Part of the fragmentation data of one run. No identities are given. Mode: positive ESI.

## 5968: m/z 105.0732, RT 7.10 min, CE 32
mz | 53.0388 | 55.9348 | 56.9423 | 61.0843 | 72.9372 | 73.0469 | 74.9522 | 79.0540 | 86.9537 | 88.9319 | 90.9478 | 91.0575 | 102.9481 | 103.0542 | 105.0698
Intensity | 4 | 5 | 9 | 2 | 100 | 29 | 4 | 3 | 9 | 5 | 36 | 30 | 9 | 2 | 15

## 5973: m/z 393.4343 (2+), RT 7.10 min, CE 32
mz | 57.5740 | 76.8560 | 143.7948 | 218.8685
Intensity | 88 | 80 | 81 | 100

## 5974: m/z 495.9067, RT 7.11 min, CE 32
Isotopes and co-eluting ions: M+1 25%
mz | 116.1274 | 143.1344 | 266.4697 | 419.8531
Intensity | 55 | 71 | 71 | 100

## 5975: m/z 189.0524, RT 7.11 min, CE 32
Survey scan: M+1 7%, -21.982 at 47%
mz | 54.9472 | 84.9597 | 102.9702 | 124.9289 | 142.9392 | 156.9593 | 174.9970 | 175.0294 | 189.0550
Intensity | 9 | 100 | 12 | 31 | 32 | 12 | 18 | 13 | 23

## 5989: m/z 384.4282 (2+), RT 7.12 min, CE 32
mz | 100.0880 | 116.9035 | 190.8723 | 202.8702 | 203.8818 | 208.8822 | 218.8711 | 276.9477 | 294.9569 | 304.9432 | 368.4166 | 368.9173 | 459.8892
Intensity | 22 | 21 | 31 | 37 | 36 | 41 | 30 | 28 | 43 | 38 | 100 | 72 | 31

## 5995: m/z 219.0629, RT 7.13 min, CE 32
mz | 84.9603 | 99.0809 | 155.0377 | 156.9909 | 161.0125 | 172.9866 | 173.0121 | 173.0499 | 175.0023 | 187.0020 | 188.9697 | 189.0154 | 190.9958 | 191.0562 | 201.0472 | 205.0118 | 206.9798 | 219.0643
Intensity | 4 | 5 | 3 | 9 | 6 | 5 | 5 | 13 | 16 | 30 | 7 | 3 | 14 | 9 | 12 | 100 | 9 | 4

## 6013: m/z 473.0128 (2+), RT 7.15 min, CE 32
mz | 70.0651 | 84.0806 | 86.0959 | 119.0494 | 120.0809 | 129.1027 | 136.0757 | 147.0460 | 208.5870 | 217.9030 | 226.1557 | 227.1000 | 249.1611 | 445.7092 | 506.2816 | 521.8600 | 532.2982 | 532.6407
Intensity | 37 | 14 | 39 | 12 | 15 | 66 | 100 | 10 | 8 | 9 | 12 | 8 | 17 | 8 | 9 | 8 | 9 | 10

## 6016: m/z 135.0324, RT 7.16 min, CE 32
mz | 58.9429 | 74.9373 | 75.9460 | 84.9597 | 87.1004 | 88.9533 | 91.9401 | 92.9488 | 102.9707 | 104.9484 | 106.9638 | 107.0495 | 107.0858 | 120.9437
Intensity | 6 | 2 | 2 | 100 | 11 | 3 | 7 | 3 | 3 | 13 | 9 | 2 | 3 | 2

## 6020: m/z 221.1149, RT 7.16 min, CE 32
mz | 84.9595 | 90.9769 | 123.0440 | 144.9943 | 161.0123 | 163.0063 | 175.0037 | 207.0164 | 208.9766 | 221.1160
Intensity | 14 | 13 | 3 | 4 | 11 | 7 | 6 | 4 | 4 | 100

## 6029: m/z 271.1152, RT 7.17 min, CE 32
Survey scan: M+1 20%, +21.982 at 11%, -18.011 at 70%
mz | 71.0491 | 84.9600 | 129.1456 | 162.8996 | 182.9085 | 197.0791 | 200.9175 | 201.9181 | 225.0190 | 228.9139 | 243.0316 | 256.9069 | 257.9077 | 271.1132
Intensity | 29 | 36 | 17 | 17 | 19 | 47 | 65 | 23 | 31 | 24 | 18 | 82 | 52 | 100

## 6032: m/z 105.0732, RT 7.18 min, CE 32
mz | 53.0388 | 55.9346 | 56.9426 | 61.0843 | 72.9372 | 73.0469 | 74.9527 | 79.0546 | 86.9533 | 88.9318 | 90.9479 | 91.0576 | 100.9436 | 102.9480 | 105.0701
Intensity | 3 | 3 | 12 | 2 | 100 | 32 | 4 | 3 | 9 | 4 | 40 | 36 | 2 | 11 | 16

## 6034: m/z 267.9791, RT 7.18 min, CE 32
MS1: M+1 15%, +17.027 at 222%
mz | 117.0573 | 143.0731 | 145.0529 | 169.0528 | 187.0620 | 197.9740 | 225.9685 | 267.9796
Intensity | 30 | 20 | 6 | 4 | 3 | 5 | 100 | 47

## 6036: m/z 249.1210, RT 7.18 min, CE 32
mz | 72.9502 | 84.9599 | 150.1467 | 174.9007 | 177.8994 | 191.0678 | 192.9130 | 202.8955 | 202.9821 | 204.9852 | 220.9050 | 234.9530
Intensity | 13 | 61 | 16 | 36 | 17 | 24 | 20 | 25 | 17 | 30 | 21 | 100

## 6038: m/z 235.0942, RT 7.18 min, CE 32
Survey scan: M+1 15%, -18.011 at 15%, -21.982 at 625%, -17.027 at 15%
mz | 84.9598 | 95.0862 | 145.0181 | 172.9580 | 190.9678 | 202.9805 | 207.0557 | 220.9838 | 235.0931
Intensity | 26 | 11 | 12 | 24 | 16 | 16 | 25 | 33 | 100

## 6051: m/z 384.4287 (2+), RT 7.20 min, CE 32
mz | 53.8428 | 83.7844 | 368.4193 | 368.9245
Intensity | 70 | 68 | 100 | 88

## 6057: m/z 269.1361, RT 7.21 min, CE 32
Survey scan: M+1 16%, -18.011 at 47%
mz | 62.0052 | 84.9595 | 100.9459 | 118.0604 | 123.0422 | 181.0842 | 226.9722
Intensity | 11 | 31 | 18 | 22 | 81 | 100 | 76

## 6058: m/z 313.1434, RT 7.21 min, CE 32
mz | 91.0545 | 91.0669 | 149.0226 | 265.0203 | 266.9966 | 281.0513 | 283.0322 | 297.0459 | 298.9824 | 299.0617 | 300.0630
Intensity | 23 | 3 | 11 | 6 | 4 | 21 | 15 | 6 | 3 | 100 | 4

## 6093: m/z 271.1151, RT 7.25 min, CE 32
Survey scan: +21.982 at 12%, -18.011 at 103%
mz | 84.9601 | 162.8996 | 197.0807 | 200.9182 | 201.9167 | 202.1058 | 203.8801 | 216.8913 | 228.9131 | 238.8969 | 256.9070 | 257.9062 | 271.1114
Intensity | 58 | 29 | 49 | 58 | 23 | 18 | 22 | 28 | 37 | 24 | 100 | 36 | 91

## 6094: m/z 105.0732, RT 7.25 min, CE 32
mz | 55.9346 | 56.9425 | 58.9426 | 60.0808 | 61.0842 | 72.9372 | 73.0468 | 74.9532 | 86.9526 | 88.9315 | 90.9479 | 91.0574 | 102.9475 | 103.0535 | 105.0699
Intensity | 4 | 10 | 3 | 2 | 2 | 100 | 33 | 3 | 10 | 3 | 39 | 30 | 9 | 4 | 18

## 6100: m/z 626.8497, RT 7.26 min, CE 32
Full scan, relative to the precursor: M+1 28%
mz | 141.2175 | 419.8577 | 449.9069 | 467.9154
Intensity | 64 | 92 | 100 | 77

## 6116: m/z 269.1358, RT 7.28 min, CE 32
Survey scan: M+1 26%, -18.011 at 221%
mz | 72.9370 | 75.9285 | 84.9594 | 123.0424 | 154.0639 | 181.0847
Intensity | 37 | 30 | 61 | 80 | 34 | 100

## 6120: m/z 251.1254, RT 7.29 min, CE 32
mz | 84.9597 | 98.9839 | 174.9534 | 188.9693 | 192.9648 | 193.0832 | 202.9859 | 204.9642 | 206.9807 | 218.9797 | 220.9952 | 236.9430 | 236.9910 | 251.1286
Intensity | 5 | 8 | 14 | 54 | 7 | 45 | 6 | 7 | 90 | 40 | 9 | 5 | 59 | 100

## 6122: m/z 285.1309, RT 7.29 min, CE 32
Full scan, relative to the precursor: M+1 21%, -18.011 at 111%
mz | 63.9189 | 84.9601 | 123.0418 | 211.0977 | 238.8722 | 242.9286 | 256.8820 | 285.1307
Intensity | 29 | 100 | 56 | 44 | 41 | 50 | 69 | 70

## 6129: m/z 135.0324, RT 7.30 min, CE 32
mz | 58.9431 | 75.9457 | 84.9598 | 86.0964 | 87.1001 | 88.9527 | 91.9407 | 92.9483 | 102.9706 | 104.9483 | 106.9635 | 107.0862 | 120.9441
Intensity | 5 | 2 | 100 | 3 | 10 | 3 | 6 | 3 | 5 | 11 | 7 | 3 | 3

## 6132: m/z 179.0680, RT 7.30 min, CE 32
mz | 56.9654 | 72.9374 | 84.9597 | 90.9480 | 102.9695 | 104.9632 | 104.9848 | 115.0073 | 116.9640 | 118.9432 | 132.9589 | 132.9803 | 133.0169 | 146.9730 | 150.9695 | 161.0121 | 164.9854 | 179.0665
Intensity | 11 | 31 | 100 | 26 | 24 | 30 | 20 | 15 | 20 | 21 | 48 | 43 | 31 | 13 | 13 | 76 | 12 | 47

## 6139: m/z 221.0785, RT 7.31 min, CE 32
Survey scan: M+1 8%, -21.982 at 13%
mz | 68.0795 | 84.9596 | 90.9774 | 161.0112 | 163.0051 | 179.0230 | 189.0031 | 207.0144 | 221.0771
Intensity | 2 | 11 | 9 | 8 | 3 | 3 | 3 | 4 | 100

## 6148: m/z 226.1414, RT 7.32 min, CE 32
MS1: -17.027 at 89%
mz | 84.9598 | 90.9763 | 166.9309 | 194.1153 | 201.9427 | 211.9582 | 212.9452 | 226.1441
Intensity | 7 | 4 | 3 | 100 | 3 | 3 | 5 | 24

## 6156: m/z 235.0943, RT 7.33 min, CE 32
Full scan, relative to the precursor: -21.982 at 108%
mz | 71.9845 | 84.9602 | 100.9911 | 102.0553 | 188.9679 | 189.0444 | 202.9835 | 207.0588 | 220.9842 | 235.0928
Intensity | 7 | 14 | 7 | 9 | 10 | 15 | 12 | 13 | 17 | 100

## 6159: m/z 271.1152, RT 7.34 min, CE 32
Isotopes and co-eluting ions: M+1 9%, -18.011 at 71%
mz | 53.9624 | 84.9598 | 91.0541 | 162.9021 | 197.0801 | 200.9176 | 201.9151 | 228.9126 | 256.9087 | 257.9073 | 271.1136
Intensity | 15 | 55 | 16 | 20 | 41 | 73 | 20 | 48 | 100 | 27 | 80

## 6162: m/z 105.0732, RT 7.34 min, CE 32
mz | 53.0393 | 55.9348 | 56.9424 | 58.9429 | 60.0811 | 61.0847 | 72.9373 | 73.0469 | 74.9532 | 79.0549 | 86.9527 | 88.9325 | 90.9478 | 91.0573 | 102.9481 | 103.0546 | 105.0707
Intensity | 3 | 5 | 14 | 3 | 2 | 3 | 100 | 39 | 4 | 4 | 9 | 3 | 45 | 40 | 11 | 2 | 19

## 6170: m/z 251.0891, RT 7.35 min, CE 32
mz | 60.9950 | 98.9845 | 132.8599 | 133.0144 | 174.9528 | 188.9697 | 192.9644 | 193.0841 | 204.9636 | 206.9802 | 207.9743 | 218.9809 | 220.9950 | 222.9744 | 233.0023 | 236.9507 | 236.9923 | 251.0872
Intensity | 3 | 6 | 4 | 3 | 6 | 43 | 7 | 46 | 4 | 74 | 3 | 32 | 9 | 5 | 4 | 5 | 49 | 100

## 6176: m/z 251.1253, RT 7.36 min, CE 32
mz | 84.9596 | 98.9840 | 123.0435 | 174.9547 | 188.9698 | 191.0675 | 192.9644 | 193.0839 | 202.9855 | 204.9662 | 206.9801 | 218.9803 | 220.9936 | 232.9976 | 236.9485 | 236.9916
Intensity | 6 | 7 | 5 | 9 | 51 | 6 | 8 | 52 | 4 | 9 | 100 | 47 | 8 | 5 | 4 | 63

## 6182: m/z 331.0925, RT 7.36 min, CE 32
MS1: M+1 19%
mz | 98.9846 | 99.0445 | 242.0826 | 254.0833 | 270.0775 | 293.3105 | 296.0330 | 331.0917
Intensity | 5 | 4 | 4 | 7 | 20 | 4 | 4 | 100

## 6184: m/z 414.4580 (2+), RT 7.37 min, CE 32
mz | 218.8690 | 302.1448 | 375.4200 | 393.6633 | 596.9116 | 604.2529
Intensity | 36 | 59 | 100 | 39 | 40 | 35

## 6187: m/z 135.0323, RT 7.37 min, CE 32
mz | 58.9431 | 84.9598 | 87.0997 | 88.9535 | 91.9406 | 92.9487 | 102.9704 | 104.9482 | 106.9640 | 107.0858 | 111.0235 | 120.9424
Intensity | 6 | 100 | 11 | 3 | 7 | 2 | 3 | 12 | 6 | 4 | 2 | 2

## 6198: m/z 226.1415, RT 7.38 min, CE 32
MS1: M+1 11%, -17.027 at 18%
mz | 84.9597 | 194.1154 | 212.9475 | 226.1428
Intensity | 4 | 100 | 2 | 25

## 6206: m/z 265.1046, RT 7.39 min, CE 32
mz | 84.9596 | 98.9752 | 158.9975 | 159.2046 | 188.9694 | 190.9821 | 202.9862 | 205.0840 | 208.8826 | 220.9960 | 232.9286 | 232.9949 | 236.8785 | 251.0070
Intensity | 35 | 13 | 21 | 14 | 17 | 18 | 64 | 24 | 20 | 100 | 22 | 38 | 17 | 38

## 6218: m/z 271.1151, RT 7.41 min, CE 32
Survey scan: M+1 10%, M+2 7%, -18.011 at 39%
mz | 53.0568 | 82.8795 | 84.9596 | 103.8634 | 123.0412 | 197.0794 | 200.9177 | 203.8822 | 228.9146 | 256.9075 | 257.0313 | 257.9073 | 271.1143
Intensity | 6 | 6 | 16 | 6 | 9 | 48 | 24 | 6 | 14 | 31 | 7 | 14 | 100

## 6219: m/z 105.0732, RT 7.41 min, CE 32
mz | 53.0392 | 55.9345 | 56.9424 | 58.9432 | 61.0848 | 72.9372 | 73.0469 | 74.9533 | 79.0547 | 86.9531 | 88.9322 | 90.9478 | 91.0575 | 102.9481 | 105.0698
Intensity | 4 | 3 | 11 | 2 | 4 | 100 | 33 | 4 | 3 | 8 | 4 | 36 | 33 | 10 | 15

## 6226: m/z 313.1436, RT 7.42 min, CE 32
mz | 91.0545 | 112.9632 | 149.0233 | 210.0819 | 265.0206 | 266.9942 | 281.0506 | 283.0308 | 296.9525 | 297.0455 | 298.9821 | 299.0615 | 300.0636
Intensity | 24 | 2 | 10 | 2 | 4 | 4 | 22 | 14 | 3 | 5 | 3 | 100 | 7

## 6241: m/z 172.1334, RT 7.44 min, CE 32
mz | 80.9452 | 96.9624 | 98.9557 | 112.9710 | 115.9703 | 116.9663 | 129.9856 | 130.9819 | 141.0024 | 144.9977 | 156.9972 | 158.0173 | 159.0133 | 159.9848
Intensity | 7 | 2 | 3 | 3 | 2 | 8 | 3 | 11 | 3 | 5 | 6 | 31 | 100 | 3

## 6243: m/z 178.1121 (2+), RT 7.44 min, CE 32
mz | 72.9374 | 83.9303 | 84.9600 | 85.9636 | 88.0215 | 90.9479 | 102.9480 | 104.9637 | 105.9355 | 118.9432 | 127.9550 | 132.9591 | 145.9672 | 161.0128 | 163.9787 | 170.0965 | 170.6000 | 178.1124
Intensity | 13 | 9 | 45 | 9 | 33 | 11 | 7 | 8 | 11 | 8 | 17 | 13 | 39 | 12 | 21 | 19 | 23 | 100

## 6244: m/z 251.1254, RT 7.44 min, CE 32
mz | 70.0656 | 80.9471 | 84.9597 | 98.9844 | 116.0708 | 159.0149 | 174.9525 | 188.9693 | 192.9641 | 193.0853 | 202.9850 | 204.9652 | 206.9804 | 218.9794 | 220.9967 | 232.9970 | 236.9505 | 236.9918
Intensity | 4 | 5 | 7 | 7 | 8 | 5 | 11 | 69 | 12 | 21 | 7 | 9 | 100 | 42 | 14 | 6 | 4 | 69

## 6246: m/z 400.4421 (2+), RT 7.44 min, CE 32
mz | 62.4084 | 245.8375 | 361.4107 | 485.9676
Intensity | 69 | 67 | 100 | 71

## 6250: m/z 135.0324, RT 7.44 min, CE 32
mz | 58.9427 | 84.9597 | 86.0964 | 87.1003 | 88.9527 | 91.9400 | 92.9480 | 102.9699 | 104.9480 | 106.9636 | 107.0494
Intensity | 6 | 100 | 3 | 11 | 4 | 7 | 4 | 4 | 13 | 7 | 2

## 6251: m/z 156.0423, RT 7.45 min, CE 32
mz | 90.9034 | 91.9036 | 92.9006 | 92.9497 | 104.9487 | 110.0718 | 110.9129 | 113.0195 | 114.0227 | 123.9304 | 124.9271 | 128.0680 | 128.9866 | 141.0145 | 141.9417 | 142.0180 | 142.9374 | 156.0423
Intensity | 14 | 34 | 89 | 16 | 12 | 16 | 11 | 32 | 16 | 29 | 84 | 30 | 15 | 17 | 16 | 17 | 75 | 100

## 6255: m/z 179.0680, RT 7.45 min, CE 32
mz | 56.9651 | 72.9371 | 84.9597 | 90.9480 | 102.9699 | 104.9638 | 104.9838 | 115.0069 | 116.9623 | 118.9432 | 132.9585 | 132.9797 | 133.0164 | 146.9734 | 150.9673 | 161.0120 | 164.9844 | 179.0654
Intensity | 11 | 35 | 100 | 26 | 24 | 30 | 24 | 13 | 20 | 20 | 52 | 39 | 27 | 16 | 19 | 74 | 11 | 45

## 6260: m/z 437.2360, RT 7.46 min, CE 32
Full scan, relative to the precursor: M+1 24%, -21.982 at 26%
mz | 144.3585 | 437.2355
Intensity | 2 | 100

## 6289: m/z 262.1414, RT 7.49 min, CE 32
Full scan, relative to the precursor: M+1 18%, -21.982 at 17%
mz | 59.9398 | 84.9598 | 170.8828 | 173.1172 | 174.9007 | 192.9111 | 208.8824 | 230.8941 | 248.9013 | 248.9636 | 262.1413
Intensity | 3 | 11 | 2 | 4 | 9 | 9 | 3 | 3 | 9 | 5 | 100

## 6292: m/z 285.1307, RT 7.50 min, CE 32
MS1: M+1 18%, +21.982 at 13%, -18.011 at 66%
mz | 84.9595 | 123.0413 | 137.0584 | 197.0791 | 203.2082 | 204.8348 | 238.8699 | 242.9282 | 256.8837 | 285.1329
Intensity | 69 | 58 | 20 | 68 | 19 | 18 | 43 | 39 | 30 | 100

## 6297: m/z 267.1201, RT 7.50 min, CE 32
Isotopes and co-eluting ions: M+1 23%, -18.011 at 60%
mz | 104.9116 | 193.0782 | 222.9945 | 224.9330 | 267.1223
Intensity | 8 | 8 | 9 | 11 | 100

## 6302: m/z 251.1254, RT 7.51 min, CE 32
mz | 84.9594 | 98.9842 | 156.9968 | 159.0154 | 174.9548 | 188.9697 | 192.9647 | 193.0847 | 204.9668 | 205.0126 | 206.9375 | 206.9805 | 208.8837 | 218.9799 | 220.9964 | 222.9767 | 236.9427 | 236.9915
Intensity | 10 | 6 | 7 | 5 | 9 | 54 | 14 | 19 | 8 | 5 | 4 | 100 | 5 | 54 | 12 | 7 | 6 | 70

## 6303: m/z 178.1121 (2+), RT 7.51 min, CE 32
mz | 72.9375 | 84.9597 | 85.9635 | 88.0216 | 90.9480 | 102.9480 | 104.9637 | 105.9352 | 118.9433 | 127.9568 | 132.9586 | 132.9784 | 145.9679 | 161.0130 | 163.9765 | 170.0971 | 170.6009 | 178.1140
Intensity | 24 | 87 | 17 | 57 | 30 | 15 | 19 | 24 | 18 | 35 | 31 | 15 | 72 | 24 | 39 | 19 | 25 | 100

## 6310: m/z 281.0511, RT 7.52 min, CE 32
mz | 73.0471 | 84.9608 | 145.1412 | 195.8787 | 207.0324 | 208.8842 | 226.8948 | 234.9524 | 238.9516 | 248.9099 | 248.9687 | 252.8858 | 253.8800 | 254.8860 | 265.0216 | 266.9277 | 266.9928 | 281.0526
Intensity | 40 | 26 | 26 | 28 | 34 | 71 | 43 | 35 | 82 | 52 | 68 | 31 | 43 | 33 | 72 | 60 | 49 | 100

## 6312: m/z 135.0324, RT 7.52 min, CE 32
mz | 58.9430 | 74.9377 | 84.9598 | 87.1003 | 88.9528 | 91.9404 | 92.9478 | 102.9696 | 104.9480 | 106.9642 | 107.0862 | 120.9433
Intensity | 6 | 2 | 100 | 9 | 3 | 6 | 3 | 3 | 11 | 6 | 2 | 3

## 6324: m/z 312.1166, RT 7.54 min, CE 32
mz | 221.1059 | 264.1498 | 297.8764 | 299.0633
Intensity | 50 | 100 | 32 | 25

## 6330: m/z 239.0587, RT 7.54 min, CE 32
mz | 73.0468 | 84.9595 | 181.0852 | 195.8847 | 207.0983 | 209.0686 | 211.0288 | 224.9256 | 224.9660 | 225.0430 | 227.0213
Intensity | 6 | 13 | 4 | 4 | 10 | 9 | 9 | 7 | 12 | 100 | 26

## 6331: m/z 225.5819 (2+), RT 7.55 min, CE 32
mz | 84.9600 | 130.9824 | 144.9985 | 157.5374 | 166.9298 | 183.0130 | 194.1156 | 201.9434 | 207.0363 | 207.0993 | 209.0300 | 210.9511 | 211.0000 | 211.0462 | 225.5826 | 228.0428 | 229.0071 | 242.9298
Intensity | 36 | 19 | 36 | 20 | 16 | 57 | 55 | 17 | 18 | 15 | 36 | 71 | 16 | 36 | 17 | 100 | 75 | 14

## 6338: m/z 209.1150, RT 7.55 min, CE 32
mz | 62.9744 | 72.9376 | 84.9598 | 90.9488 | 99.0807 | 102.9488 | 114.9841 | 118.9447 | 130.9801 | 132.9950 | 144.9807 | 148.9910 | 158.9728 | 162.9934 | 176.9838 | 191.0697 | 194.9903 | 209.1174
Intensity | 4 | 12 | 43 | 8 | 5 | 5 | 10 | 5 | 17 | 19 | 5 | 12 | 20 | 6 | 76 | 7 | 6 | 100

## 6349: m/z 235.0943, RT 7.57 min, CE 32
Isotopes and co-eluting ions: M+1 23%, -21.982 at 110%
mz | 57.9144 | 84.9596 | 95.9406 | 116.9865 | 170.9576 | 172.9547 | 174.9952 | 179.1082 | 188.9696 | 189.0439 | 190.9743 | 202.9798 | 207.0557 | 220.9060 | 220.9842 | 235.0944
Intensity | 10 | 25 | 11 | 12 | 11 | 10 | 13 | 12 | 13 | 29 | 10 | 20 | 24 | 16 | 33 | 100

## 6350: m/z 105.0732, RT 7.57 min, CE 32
mz | 53.0388 | 55.9348 | 56.9424 | 61.0843 | 72.9373 | 73.0470 | 74.9529 | 79.0546 | 86.9527 | 88.9320 | 90.9480 | 91.0576 | 102.9481 | 103.0545 | 105.0705
Intensity | 3 | 5 | 11 | 3 | 100 | 36 | 4 | 2 | 7 | 4 | 37 | 34 | 9 | 3 | 16

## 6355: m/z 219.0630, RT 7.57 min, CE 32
mz | 84.9602 | 99.0808 | 155.0383 | 156.9922 | 158.9978 | 161.0120 | 172.9872 | 173.0123 | 173.0450 | 175.0026 | 187.0014 | 188.9706 | 190.9960 | 191.0573 | 201.0477 | 205.0122 | 206.9804 | 219.0604
Intensity | 6 | 4 | 4 | 7 | 4 | 6 | 6 | 5 | 12 | 12 | 28 | 6 | 16 | 7 | 10 | 100 | 8 | 4

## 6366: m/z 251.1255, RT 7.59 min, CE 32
mz | 84.9596 | 98.9839 | 159.0145 | 174.9537 | 181.9125 | 188.9697 | 192.9642 | 193.0843 | 202.9848 | 204.9650 | 206.9804 | 208.9533 | 218.9801 | 220.9951 | 222.9773 | 236.9921 | 237.9060 | 251.1286
Intensity | 7 | 8 | 5 | 10 | 4 | 52 | 9 | 28 | 6 | 8 | 85 | 4 | 42 | 10 | 6 | 52 | 4 | 100

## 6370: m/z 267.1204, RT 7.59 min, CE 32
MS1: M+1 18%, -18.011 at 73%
mz | 239.7907 | 267.1234
Intensity | 7 | 100

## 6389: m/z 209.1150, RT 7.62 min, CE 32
mz | 72.9378 | 84.9596 | 90.9483 | 97.0823 | 114.9848 | 116.9649 | 118.9448 | 130.9796 | 132.9959 | 144.9826 | 148.9912 | 158.9734 | 162.9983 | 176.9842 | 177.0544 | 209.1168
Intensity | 9 | 48 | 11 | 4 | 10 | 6 | 6 | 16 | 22 | 9 | 10 | 33 | 6 | 91 | 7 | 100

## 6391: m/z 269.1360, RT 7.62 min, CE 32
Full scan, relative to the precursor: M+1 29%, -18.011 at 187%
mz | 61.9903 | 84.9605 | 134.8825 | 135.1191 | 222.9009 | 223.1616 | 251.1970 | 269.1376
Intensity | 7 | 16 | 8 | 8 | 13 | 9 | 9 | 100

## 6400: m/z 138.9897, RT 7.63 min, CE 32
mz | 75.3239
Intensity | 100

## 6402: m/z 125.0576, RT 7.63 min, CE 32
mz | 60.9868 | 69.0340 | 77.0175 | 78.9974 | 92.9011 | 92.9498 | 93.0129 | 97.0073 | 97.0286 | 100.9515 | 107.0297 | 107.0860 | 108.0448 | 108.9416 | 110.9126 | 110.9573 | 111.0234 | 125.0602
Intensity | 2 | 2 | 3 | 8 | 18 | 5 | 24 | 10 | 3 | 2 | 4 | 2 | 4 | 8 | 2 | 5 | 100 | 10

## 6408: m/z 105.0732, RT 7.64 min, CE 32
mz | 53.0394 | 55.9349 | 56.9427 | 61.0845 | 72.9373 | 73.0468 | 74.9534 | 79.0549 | 86.9533 | 88.9323 | 90.9479 | 91.0576 | 102.9480 | 105.0705
Intensity | 3 | 4 | 9 | 3 | 100 | 38 | 2 | 2 | 8 | 3 | 37 | 38 | 12 | 14

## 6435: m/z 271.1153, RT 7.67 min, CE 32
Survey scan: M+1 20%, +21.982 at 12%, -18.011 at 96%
mz | 61.8956 | 84.9596 | 128.0341 | 170.8768 | 197.0786 | 200.9170 | 201.9175 | 216.8879 | 228.9104 | 256.9050 | 257.0283 | 257.9031 | 259.8693
Intensity | 22 | 66 | 21 | 20 | 66 | 81 | 24 | 24 | 49 | 100 | 38 | 29 | 21

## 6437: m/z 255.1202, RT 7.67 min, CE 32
mz | 84.9603 | 97.0647 | 139.0729 | 160.8983 | 180.9191 | 195.1035 | 196.9202 | 198.9274 | 211.0280 | 223.0615 | 225.0440 | 227.0209 | 238.2120 | 240.9361 | 241.0365 | 241.9483 | 255.1220
Intensity | 43 | 12 | 18 | 21 | 20 | 10 | 36 | 11 | 12 | 24 | 46 | 25 | 11 | 81 | 50 | 16 | 100

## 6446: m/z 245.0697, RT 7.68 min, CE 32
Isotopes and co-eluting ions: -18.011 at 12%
mz | 70.0655 | 84.9601 | 153.0233 | 157.0183 | 164.8998 | 170.0601 | 175.0303 | 177.0220 | 183.9132 | 195.0329 | 201.9232 | 212.9467 | 213.0434 | 213.9610 | 217.9562 | 218.8691 | 220.8852 | 231.0543
Intensity | 3 | 5 | 4 | 5 | 5 | 27 | 3 | 4 | 12 | 19 | 3 | 4 | 60 | 4 | 6 | 5 | 5 | 100

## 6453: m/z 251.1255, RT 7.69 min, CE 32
mz | 84.9596 | 98.9846 | 130.9813 | 173.0105 | 174.9546 | 188.9696 | 192.9638 | 193.0836 | 202.9860 | 204.9646 | 206.9805 | 218.9805 | 219.0599 | 220.9962 | 222.0539 | 222.9740 | 236.9926 | 237.0702
Intensity | 7 | 9 | 5 | 6 | 13 | 62 | 10 | 8 | 10 | 12 | 100 | 48 | 13 | 11 | 10 | 6 | 66 | 30

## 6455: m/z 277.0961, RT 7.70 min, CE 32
mz | 72.9374 | 84.9599 | 159.0123 | 190.8739 | 191.8804 | 206.8685 | 208.8837 | 213.0446 | 218.8685 | 220.8832 | 224.8780 | 231.0523 | 235.1708 | 236.8796 | 244.9213 | 262.9298 | 262.9839
Intensity | 30 | 21 | 20 | 45 | 14 | 22 | 59 | 48 | 62 | 20 | 17 | 100 | 43 | 27 | 15 | 42 | 27

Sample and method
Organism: Homo sapiens
MS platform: Thermo Q Exactive HF-X Orbitrap
Run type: standard
Material: NIST SRM 1950 blood plasma
Run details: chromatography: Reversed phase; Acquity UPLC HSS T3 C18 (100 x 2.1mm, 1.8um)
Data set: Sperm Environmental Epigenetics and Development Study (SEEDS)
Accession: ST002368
